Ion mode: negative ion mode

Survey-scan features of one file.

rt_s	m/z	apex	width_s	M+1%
290	173.869	7.7e0	4	-
291	913.337	1.8e1	6	-
291	103.918	8.4e0	6	-
292	981.317	1.4e1	3	-
292	914.325	8.1e0	6	-
293	193.050	4.6e1	8	-
293	183.012	1.6e1	8	-
293	115.918	9.1e0	9	-
294	729.063	4.4e1	2	-
294	745.056	4.3e1	4	-
294	505.136	4.1e1	5	-
294	499.916	3.5e1	4	-
294	437.989	3.1e1	5	-
294	681.134	2.9e1	3	-
294	617.060	2.4e1	3	-
294	1077.110	2.2e1	3	-
294	151.038	1.7e1	5	-
294	1097.123	1.5e1	4	-
294	1069.122	1.0e1	3	-
294	178.842	7.2e0	5	-
294	748.047	4.8e1	3	-
294	239.054	4.2e1	4	-
294	207.030	3.6e1	5	-
294	747.046	3.6e1	4	-
294	437.982	3.1e1	6	-
294	1465.122	2.7e1	3	-
294	764.045	2.7e1	4	-
294	562.114	2.6e1	8	-
294	807.302	2.5e1	3	-
294	780.041	2.5e1	4	-
294	1094.125	2.1e1	4	-
294	222.910	1.7e1	6	-
294	153.055	1.6e1	3	-
294	152.045	8.4e0	4	-
295	166.058	3.6e1	4	-
295	1041.188	3.4e1	4	-
295	1127.052	2.8e1	2	-
295	457.001	2.6e1	5	-
295	428.967	2.4e1	4	-
295	778.057	1.5e1	3	-
295	170.830	1.4e1	5	-
295	351.019	3.7e1	4	-
295	739.054	3.6e1	3	-
295	549.123	1.2e1	5	-
295	824.302	1.1e1	4	-
296	487.965	1.8e1	3	-
296	151.045	1.2e1	3	-
296	473.959	2.8e1	5	-
296	711.111	2.3e1	5	-
296	600.905	1.8e1	7	-
296	485.989	1.8e1	6	-
296	679.865	6.1e0	3	-
297	746.035	1.1e1	2	-
297	913.335	9.1e0	4	-
298	945.261	5.2e1	2	45
298	446.106	1.9e1	5	-
298	695.137	2.2e1	5	-
298	231.929	2.2e1	4	-
298	763.288	1.8e1	5	-
298	340.064	1.7e1	4	-
298	146.934	6.1e0	3	-
299	526.001	4.2e1	3	-
299	741.075	3.8e1	3	-
299	420.987	3.3e1	4	-
299	499.901	2.4e1	5	-
299	617.055	2.0e1	3	-
299	705.094	1.9e1	3	-
299	467.930	1.6e1	5	-
299	377.012	6.2e0	4	-
299	765.033	5.1e0	4	-
299	143.952	3.1e1	4	-
299	501.915	2.1e1	3	-
299	802.970	2.0e1	3	-
299	737.069	1.7e1	4	-
299	489.962	9.1e0	2	-
299	448.084	6.1e0	4	-
300	342.109	2.4e1	5	-
300	143.949	2.3e1	6	-
300	150.025	1.5e1	3	-
300	341.101	1.4e1	6	-
300	830.990	1.3e1	3	-
300	740.066	1.3e1	5	-
300	754.220	9.5e0	7	-
300	539.129	7.1e0	5	-
300	387.143	5.1e0	3	-
301	183.016	1.6e1	4	-
301	132.868	8.1e0	6	-
302	396.006	5.1e0	4	-
302	825.312	7.1e0	3	-
303	115.919	8.6e0	4	-
303	777.003	3.3e0	4	-
304	519.183	3.6e1	4	-
304	517.118	1.6e1	4	-
304	795.271	1.8e1	3	-
304	170.831	1.4e1	7	-
304	134.987	7.5e0	6	-
304	115.925	7.2e0	4	-
304	123.901	4.7e0	6	-
305	389.122	3.3e1	5	-
305	183.010	1.5e1	4	-
